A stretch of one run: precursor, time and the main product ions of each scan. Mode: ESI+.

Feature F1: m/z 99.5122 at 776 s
97.0096 100
88.0041 71
78.9975 18
98.0073 18
79.9953 7
89.0054 7

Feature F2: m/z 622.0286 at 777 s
622.0231 100
540.0044 14
227.9244 12
579.5575 10
181.0911 9
619.4166 9
393.9635 9
267.9379 8
464.3356 8
324.2948 8
620.4402 8
558.0145 6
618.4270 6
121.1030 6
245.9384 6
157.0135 6
455.9753 5
125.9931 5

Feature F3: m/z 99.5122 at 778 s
97.0093 100
88.0042 66
78.9990 45
98.0039 41
88.9999 20
84.9958 14
92.9979 4

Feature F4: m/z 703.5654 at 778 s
184.0737 100
703.5626 54
339.2895 41
364.2621 19
335.2211 15
313.2739 15
561.5198 14
185.0745 8
333.2065 8
124.9998 6
701.5561 6
562.5247 5
340.2878 5
121.0997 5
314.2736 5
83.0865 5
701.3547 5
365.2649 4

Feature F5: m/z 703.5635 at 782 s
184.0739 100
339.2878 53
703.5684 35
364.2625 27
335.2174 16
561.5187 16
340.2912 13
125.0014 13
313.2733 13
266.2856 10
390.2595 7
701.5555 7
185.0770 6
135.1183 5
314.2753 5
86.0971 5
700.3814 5
685.5700 4

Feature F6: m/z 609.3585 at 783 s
609.3602 100
607.3993 6
109.0633 5
521.7976 3
591.6052 3
127.0163 3
135.1216 3
211.1260 3
252.9821 3
295.1210 3
229.1110 3
155.0322 3
236.2372 3
280.2627 3
325.2922 3
359.1913 3
606.3601 3
342.2554 3

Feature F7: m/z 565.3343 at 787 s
565.3358 100
282.2794 23
310.3085 12
281.2959 7
428.2841 4
327.3360 4
255.1294 4
299.3054 4
155.0329 4
179.0188 4
563.3299 4
311.3220 3
181.1566 3
209.0715 3
261.2573 3
487.3062 3
180.0727 3
279.2447 3

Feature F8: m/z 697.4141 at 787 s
697.4108 100
184.0714 31
339.2919 27
313.2737 11
364.2580 8
333.2010 6
370.3633 6
89.0607 6
235.1350 6
392.3837 6
149.1346 5
181.0895 5
561.5350 5
185.1406 5
280.2691 4
283.2550 4
124.0872 4
266.2923 4

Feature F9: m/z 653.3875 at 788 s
653.3906 100
117.0946 5
581.2941 4
161.0974 3
650.3508 3
650.6642 3
221.1310 3
155.0327 3
279.1181 3
315.1488 3
207.1297 3
333.0920 3
237.1143 3
405.1752 3
433.3406 3
225.1087 3
137.0617 3
297.2791 3

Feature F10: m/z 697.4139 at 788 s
697.4143 100
184.0732 15
313.2708 10
339.2892 9
694.6185 7
625.3149 5
392.3831 5
369.3372 5
244.1993 4
347.2127 4
561.5237 4
419.1958 4
243.0664 4
162.0999 4
232.1076 4
311.2914 4
393.4071 3
161.1324 3

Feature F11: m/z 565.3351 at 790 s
565.3387 100
310.3110 15
282.2802 12
283.2780 9
170.0561 5
315.1474 5
221.1958 4
309.3225 4
281.2932 4
563.3524 4
98.0666 4
325.1651 3
383.1710 3
535.6769 3
181.0873 3
272.1861 3
318.9989 3
327.3315 3

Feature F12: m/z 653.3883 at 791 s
653.3878 100
183.0620 4
133.0905 3
310.3172 3
344.1874 3
634.1154 3
650.6542 2
296.1558 2
265.1672 2
632.6335 2
147.0826 2
271.1135 2
529.2652 2
651.3767 2
124.9998 2
200.1261 2
461.0732 2
308.2991 2

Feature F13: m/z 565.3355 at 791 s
565.3354 100
310.3152 18
281.2880 8
209.0825 6
282.2776 5
311.3150 5
327.3270 5
221.0771 4
181.0168 4
536.4208 4
369.1711 4
295.3043 3
420.1832 3
495.8391 3
211.1326 3
348.1898 3
137.0590 3
563.5430 3

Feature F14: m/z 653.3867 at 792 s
653.3881 100
651.5505 4
385.1973 4
184.0722 3
277.1384 3
89.0597 3
201.1263 3
609.3499 3
137.0979 3
193.1192 3
193.0824 3
368.2071 3
169.0425 2
381.3317 2
573.5645 2
317.1633 2
394.9951 2
404.3717 2

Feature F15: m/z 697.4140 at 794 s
697.4127 100
184.0739 22
125.0001 7
339.2872 6
364.2571 6
306.2684 5
475.2981 4
561.5243 4
340.2884 4
563.2570 4
85.1024 3
694.5561 3
295.2299 3
281.0939 3
649.3995 3
585.2899 3
133.0820 3
415.1597 3

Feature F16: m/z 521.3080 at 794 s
521.3076 100
184.0738 14
190.0596 5
407.2467 4
299.0613 4
121.0136 4
407.2713 4
449.2156 3
281.0531 3
192.9978 3
479.3223 3
495.7683 3
166.0626 3
190.9034 3
519.4067 3
85.0634 3
223.0699 3
305.1708 3

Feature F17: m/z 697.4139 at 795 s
697.4150 100
339.2922 11
184.0741 9
173.0973 6
89.0583 5
364.2690 5
185.0814 5
124.9979 4
695.3803 4
121.0663 4
363.1956 4
694.5643 3
222.1920 3
322.8571 3
265.1846 3
306.2794 3
147.1133 3
495.2546 3

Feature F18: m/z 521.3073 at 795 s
521.3044 100
184.0743 31
299.0638 8
359.0515 6
201.8689 5
473.2246 5
284.0498 5
315.1538 5
360.2068 5
387.2149 5
519.5105 5
517.1251 4
157.0818 4
491.2544 4
101.0714 4
183.0609 4
184.0467 4
225.0586 4

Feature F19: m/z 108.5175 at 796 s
88.0025 100
106.0124 89
97.0115 86
93.9573 40
78.9994 29
90.0991 13

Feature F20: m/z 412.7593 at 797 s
184.0724 100
104.1094 36
361.1681 31
411.2046 27
148.9861 25
389.6982 24
155.0123 23
125.0005 22
239.0984 21
185.0709 20
198.0820 20
263.0606 20
139.1122 19
208.9310 19
257.0821 19
344.1854 18
119.0873 17
386.2453 17

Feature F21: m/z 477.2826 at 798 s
477.2830 100
266.8087 6
475.2906 6
419.2379 6
403.3190 5
155.0899 5
111.0815 5
420.2354 5
159.1160 4
426.1049 4
171.0172 4
249.1548 4
230.1216 4
107.0922 4
157.0855 4
251.0455 4
474.2120 4
169.0872 4

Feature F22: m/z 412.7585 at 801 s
184.0737 100
111.1187 29
209.0136 28
166.0621 25
314.0319 23
411.2342 23
140.9835 23
361.1664 22
362.1676 22
411.1944 21
203.0176 20
412.7589 20
391.1906 19
389.7031 16
255.1542 16
198.9969 16
147.1184 15
221.1232 15

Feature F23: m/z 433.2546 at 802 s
433.2610 100
431.2804 22
174.9892 16
184.0727 14
207.9684 12
166.0934 12
109.0995 11
398.7875 11
139.1075 10
185.0244 10
218.1350 10
295.1615 10
336.1977 10
245.0626 10
229.0337 9
140.0410 9
403.3636 9
221.1190 9

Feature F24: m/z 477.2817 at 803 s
477.2823 100
184.0746 6
475.3971 6
124.0438 5
209.9870 5
91.0540 5
197.1268 5
151.1492 5
386.8298 4
475.3633 4
121.0157 4
173.1293 4
137.0592 4
294.1364 3
121.9718 3
153.0509 3
228.0378 3
293.1296 3

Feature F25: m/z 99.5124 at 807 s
97.0086 100
88.0040 96
98.0066 59
83.9944 15
80.9951 14
78.9978 13
79.9964 12
93.0033 11

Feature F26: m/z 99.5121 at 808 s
88.0044 100
97.0098 99
98.0064 43
78.9985 25
96.9876 13
79.9943 10
77.0602 8
76.9098 7

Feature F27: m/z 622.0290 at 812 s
622.0284 100
540.0037 14
274.9282 11
245.9351 9
393.9682 8
477.9833 8
212.9157 8
373.9635 7
455.9789 7
283.2805 7
311.9462 7
247.9412 6
331.9486 6
269.9371 6
619.5042 6
312.2980 5
457.9822 5
191.8751 5

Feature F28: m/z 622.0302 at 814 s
622.0302 100
619.3961 14
558.0238 8
477.9949 8
221.0827 7
619.3325 7
457.9847 6
325.2937 6
330.9706 5
254.2442 5
125.0071 5
229.9219 5
167.9987 5
540.0035 5
194.0909 5
242.1710 5
109.0991 5
375.9472 5

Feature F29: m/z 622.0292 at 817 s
622.0289 100
540.0114 11
619.4009 9
620.4178 7
269.9348 6
618.4702 6
97.0646 5
477.0055 5
573.6953 5
148.9675 5
393.9692 5
212.9120 5
330.9268 5
242.9243 4
349.9481 4
264.2688 4
618.5617 4
157.0861 4

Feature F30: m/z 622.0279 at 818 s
622.0312 100
155.1791 12
393.9718 11
227.9277 10
539.9942 10
413.9795 9
619.4111 9
558.0139 8
479.0068 8
329.9601 8
181.1192 6
620.3097 6
619.3687 6
353.9554 6
229.9212 6
247.9283 6
222.1529 5
367.2607 5

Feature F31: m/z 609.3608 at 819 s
609.3606 100
282.2809 28
310.3122 24
565.5650 15
299.3081 8
309.3236 7
281.2942 6
566.5555 5
311.3108 4
266.2839 4
283.2739 4
327.3369 3
395.1783 3
606.6089 3
184.0716 3
121.0638 3
248.1756 3
607.3011 3

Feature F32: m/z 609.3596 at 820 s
609.3615 100
565.5663 32
282.2784 16
310.3106 9
566.5703 6
281.2960 6
309.3293 4
311.3172 4
607.5826 4
266.2856 3
327.3361 2
283.2879 2
299.3026 2
108.0845 2
607.4508 2
252.1335 2
124.0844 2
341.0592 2

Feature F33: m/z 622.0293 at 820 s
622.0328 100
619.4126 27
539.9981 12
245.9360 10
330.1556 10
309.9534 9
477.9915 9
210.9190 9
331.9468 8
212.9118 7
227.1885 6
267.9426 6
427.2724 6
207.9581 6
619.3653 5
457.9842 5
606.6182 5
191.9494 5

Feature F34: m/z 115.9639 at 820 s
115.9646 100
92.9452 12

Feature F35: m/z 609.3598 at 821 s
609.3607 100
310.3070 40
565.5667 32
282.2832 21
566.5707 13
281.2937 10
283.2788 6
299.3022 5
607.5919 5
309.3249 5
311.3099 5
498.2522 3
526.0258 2
560.5740 2
606.3008 2
184.0648 2
563.3466 2
203.1064 2

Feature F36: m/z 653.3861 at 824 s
653.3909 100
651.3279 3
596.3546 3
281.1328 3
419.1793 3
650.4462 3
251.1183 2
287.1480 2
139.0501 2
183.0668 2
633.6291 2
641.1690 2
607.3770 2
126.0644 2
249.8129 2
265.2686 2
282.2843 2
651.6671 2

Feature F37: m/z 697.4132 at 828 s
697.4152 100
255.1268 4
221.1112 3
184.0762 3
339.2898 3
515.4668 3
527.2684 2
694.5250 2
83.0484 2
335.1576 2
365.1583 2
282.2828 2
564.4083 2
695.5110 2
228.0994 2
384.2073 2
482.4603 2
559.5517 2

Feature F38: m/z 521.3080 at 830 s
521.3098 100
184.0732 10
519.3050 5
409.1860 5
223.0658 4
518.2144 4
149.0431 3
300.0670 3
225.0379 3
111.1147 3
124.0857 3
271.1111 3
99.1195 2
293.1451 2
302.0597 2
101.0693 2
277.1596 2
170.0588 2

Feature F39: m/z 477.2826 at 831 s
477.2825 100
475.4218 9
363.1805 6
312.0601 5
251.0495 4
255.1250 4
194.1262 4
474.3441 3
80.9514 3
475.2640 3
104.1063 3
460.8410 3
373.1551 3
475.1930 3
264.8311 3
436.9906 3
331.1614 3
125.0839 3

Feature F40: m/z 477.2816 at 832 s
477.2835 100
475.2905 10
184.0731 6
196.1158 5
419.2241 5
123.0429 4
362.1620 4
421.1833 4
307.0842 4
420.2332 4
99.0772 4
191.1255 4
475.3610 4
343.1925 3
119.9563 3
257.0102 3
405.2238 3
115.9639 3

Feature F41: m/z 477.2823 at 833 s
477.2810 100
475.3408 5
229.0496 5
261.1796 4
361.2368 4
475.2109 4
475.2835 4
84.0652 4
434.2896 4
115.0751 4
137.0958 4
218.9479 4
115.0043 4
164.0290 3
307.1282 3
435.2087 3
147.9682 3
180.1050 3

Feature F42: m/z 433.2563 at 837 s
433.2575 100
431.2821 13
230.0389 8
151.0518 8
373.3444 8
385.9795 7
129.0690 7
196.1106 7
250.9832 7
360.1770 7
431.1599 7
121.0994 6
167.0633 6
193.0898 6
258.0100 6
265.0830 6
377.1523 6
431.1871 6

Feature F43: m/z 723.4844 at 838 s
685.4338 100
495.2643 93
663.4545 69
439.2027 54
686.4378 49
551.3267 45
664.4553 43
337.2753 43
327.0803 32
496.2654 27
383.1393 27
607.3920 27
184.0739 26
552.3278 19
392.2951 15
665.4551 12
440.2026 11
608.3863 11

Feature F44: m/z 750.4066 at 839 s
709.3817 100
711.3810 68
184.0729 61
710.3829 48
712.3840 17
746.5713 11
694.3474 9
693.3474 9
613.5489 9
695.3411 7
487.1879 7
747.5784 7
392.3061 5
147.1151 5
489.1768 5
361.2732 4
471.1469 4
551.3248 4

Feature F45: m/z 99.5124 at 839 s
97.0101 100
98.0069 27
88.0043 26
78.9976 9

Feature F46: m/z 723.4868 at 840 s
685.4357 100
663.4538 94
495.2686 86
551.3303 63
664.4596 43
439.2029 42
327.0793 41
607.3911 35
686.4392 34
383.1387 33
552.3311 25
496.2600 24
337.2725 23
384.1391 19
440.2056 19
184.0726 17
665.4647 15
609.3961 9

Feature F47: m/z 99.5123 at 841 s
88.0045 100
97.0091 84
79.0000 26
89.0051 25
93.0027 22
81.0681 20
79.0536 17
83.9988 15

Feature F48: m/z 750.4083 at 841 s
709.3837 100
710.3832 67
711.3780 51
184.0738 34
693.3524 12
712.3738 11
695.3532 10
747.5740 9
331.1455 8
124.9990 8
746.5730 7
361.2767 7
487.1759 7
713.3903 6
251.0836 6
489.1774 5
185.0802 4
694.3513 4

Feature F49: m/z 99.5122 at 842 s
97.0092 100
88.0034 60
78.9993 22
89.0026 20
97.9996 10
83.0850 8

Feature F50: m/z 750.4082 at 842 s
709.3807 100
711.3793 59
710.3884 57
184.0733 28
693.3470 27
712.3834 18
331.1454 11
746.5929 8
747.5745 7
333.0712 7
191.1455 6
695.3545 5
613.5494 5
487.1793 5
694.3640 5
87.0564 4
387.2007 4
471.1559 4

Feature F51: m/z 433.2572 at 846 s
433.2597 100
431.3156 14
98.9837 10
185.0877 9
176.0127 9
197.0771 9
267.1159 9
204.1039 8
176.0313 8
115.0727 8
240.1056 8
208.9749 7
251.2781 7
431.1768 7
293.0705 7
86.0951 6
109.0268 6
397.3057 6

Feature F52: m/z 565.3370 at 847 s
565.3340 100
282.2805 22
310.3086 14
283.2849 8
243.0847 4
327.3392 4
299.3039 3
214.0829 3
309.3452 2
337.1545 2
311.3155 2
300.3096 2
563.4161 2
185.1059 2
507.2016 2
181.0835 2
294.8689 2
123.0419 2

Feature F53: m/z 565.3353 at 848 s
565.3358 100
310.3116 30
282.2771 19
309.3253 10
283.2784 9
299.3046 5
563.2670 5
279.1242 4
315.1254 4
391.7664 4
311.3171 4
349.2736 3
327.3267 3
284.2987 3
299.9715 3
191.1794 3
163.0685 3
127.0729 3

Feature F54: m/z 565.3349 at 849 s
565.3337 100
310.3125 21
282.2775 17
311.3176 6
184.0763 4
283.2836 3
155.0292 3
281.2977 3
227.0859 2
563.3287 2
251.1256 2
283.1187 2
562.0627 2
228.0669 2
478.3222 2
99.0362 2
173.0792 2
347.0934 2

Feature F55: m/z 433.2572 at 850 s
433.2537 100
205.0570 11
237.9866 9
431.2377 9
184.0705 9
407.0313 9
171.1116 8
80.9470 7
430.3766 7
119.0844 7
181.0514 7
259.0960 7
91.0539 7
199.0016 7
295.0892 7
241.0490 7
157.0808 6
166.0634 6

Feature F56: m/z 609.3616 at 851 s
609.3629 100
565.5594 4
607.5497 3
484.3678 2
310.3059 2
254.1564 2
566.5725 2
171.0814 2
183.1328 2
83.0861 2
287.1117 2
224.0546 2
221.1217 2
285.0495 1
340.8046 1
492.2774 1
543.9979 1
167.0664 1

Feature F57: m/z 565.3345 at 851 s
565.3368 100
282.2788 24
310.3134 13
281.3000 10
283.2765 9
327.3413 4
399.1736 4
155.0321 4
99.0458 3
376.1859 3
103.9095 3
146.9870 3
251.1331 3
381.1888 2
113.0620 2
164.0984 2
563.3084 2
81.0661 2

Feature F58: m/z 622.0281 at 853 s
622.0262 100
619.3890 19
477.9966 11
237.2410 11
602.5847 10
539.9995 9
197.0771 9
309.9476 8
236.2395 8
620.4092 8
585.1168 7
111.0833 6
177.1135 6
349.1595 6
415.9681 6
96.0845 6
293.1358 6
171.1078 6

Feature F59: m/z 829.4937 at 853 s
184.0739 100
829.4901 12
125.0003 6
86.0961 5
146.9836 4
649.5110 2
185.0719 2

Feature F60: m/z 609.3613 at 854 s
609.3616 100
199.0572 5
607.3251 3
537.2709 3
271.1153 2
566.1523 2
367.1890 2
181.1358 2
191.1793 2
563.3531 2
311.1823 2
378.1780 2
383.1736 2
497.2523 2
363.9083 2
144.9754 2
293.1722 2
90.0558 2

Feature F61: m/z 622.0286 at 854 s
622.0314 100
236.2393 25
264.2703 20
619.4052 16
285.9561 13
331.9538 13
620.4088 13
539.9974 12
305.2415 10
269.9309 9
121.0638 9
337.1698 9
620.3477 9
282.2813 8
311.9568 8
325.1467 8
287.9491 8
619.3207 8

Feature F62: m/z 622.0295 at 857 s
622.0343 100
602.5909 31
619.3753 21
619.4192 19
281.2771 18
491.2762 17
264.2614 17
393.9790 17
181.0869 15
245.9410 15
262.2578 13
265.2686 13
620.3481 13
282.9568 12
264.7505 10
351.9698 10
195.0929 10
352.9499 10

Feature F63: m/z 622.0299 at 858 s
622.0312 100
619.4012 30
262.2530 15
290.9308 11
229.9243 11
269.9394 10
298.1552 10
236.2373 9
540.0041 9
97.0657 8
323.1316 8
602.6083 7
208.9259 7
184.0727 7
300.9830 6
123.0432 6
167.0656 6
189.9646 6

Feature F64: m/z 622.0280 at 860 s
622.0311 100
619.4055 17
602.5911 15
540.0037 14
264.2680 13
262.2502 11
208.9221 9
604.6036 8
290.9252 7
585.5661 7
212.9148 7
247.9427 7
455.9859 7
123.0396 6
517.4065 6
188.9111 6
619.3037 6
243.2380 6

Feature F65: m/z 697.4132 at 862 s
697.4131 100
139.0716 3
359.1717 3
309.1316 3
385.1783 2
184.0713 2
694.4183 2
695.3318 2
258.1018 2
277.1357 2
333.1991 2
233.1724 2
227.0876 2
253.1112 2
428.2346 2
267.9560 2
306.8161 2
197.0844 2

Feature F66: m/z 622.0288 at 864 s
622.0370 100
262.2521 23
605.6083 17
602.6012 14
265.2814 14
264.2719 13
252.2735 11
263.2579 11
619.3818 10
604.5894 9
190.8989 9
603.5992 8
619.4181 8
540.0020 8
251.0555 7
620.3985 7
575.9904 7
511.8358 7

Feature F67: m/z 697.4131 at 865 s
697.4142 100
141.0571 4
184.0719 3
654.0191 2
651.3994 2
239.0928 2
271.1499 2
695.3995 2
207.1016 2
267.1189 2
695.4593 2
211.0954 2
369.3488 2
463.2095 2
381.2050 2
109.0938 2
165.0945 2
115.0755 2

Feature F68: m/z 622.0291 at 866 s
622.0256 100
604.6059 15
262.2551 14
619.4086 13
264.2649 13
619.2855 10
248.9254 10
266.2793 9
280.2672 8
540.0123 8
309.9492 7
335.1444 7
273.1284 6
277.1214 6
193.0042 6
236.2349 5
243.9396 5
602.5979 5

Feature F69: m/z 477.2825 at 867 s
477.2832 100
80.9473 16
351.1855 8
137.0591 8
251.1250 7
251.0471 6
349.2000 5
475.3338 5
475.2662 5
158.9948 4
111.1165 4
363.1467 4
249.1057 4
421.1762 4
217.1340 4
82.9444 4
160.0341 3
190.9063 3

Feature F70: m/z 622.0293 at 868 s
622.0263 100
264.2687 39
605.6092 19
236.2423 15
246.9209 12
618.4467 12
262.2519 11
135.0870 10
619.4313 10
123.0474 9
618.2841 9
620.4267 9
619.4160 8
603.5991 8
476.0073 8
540.0143 7
97.0659 7
129.9373 7

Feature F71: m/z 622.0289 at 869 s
622.0278 100
265.2744 12
264.2645 9
619.4185 7
620.3998 6
540.0276 6
619.2942 6
188.0998 6
618.9149 5
255.0324 5
288.9302 5
619.3895 5
393.9632 5
177.0863 4
414.9666 4
604.5980 4
149.9471 4
166.9989 4

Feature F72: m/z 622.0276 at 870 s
622.0282 100
264.2689 23
236.2316 15
619.4017 15
605.5993 14
185.9488 11
267.9425 11
539.9980 10
246.9222 10
248.9196 10
274.9336 10
329.9599 10
476.0016 9
602.5824 9
620.3063 9
566.3546 8
289.9426 8
559.5114 8

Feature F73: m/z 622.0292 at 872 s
622.0299 100
282.2780 19
619.4069 18
299.3043 15
620.4005 11
121.0629 9
408.2076 7
619.3364 7
205.9604 7
287.9456 7
417.2124 7
179.0659 7
557.9945 6
165.9573 6
203.0014 6
241.9454 6
139.0740 5
162.9985 5

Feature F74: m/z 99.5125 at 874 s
97.0100 100
88.0042 82
98.0062 38
79.0010 10

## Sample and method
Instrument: maXis 4G
Sample: run type: blank
Project: Nobel twin study blood plasma
Keywords: blood, serum, twins, NAFLD, Cirrhosis
MassIVE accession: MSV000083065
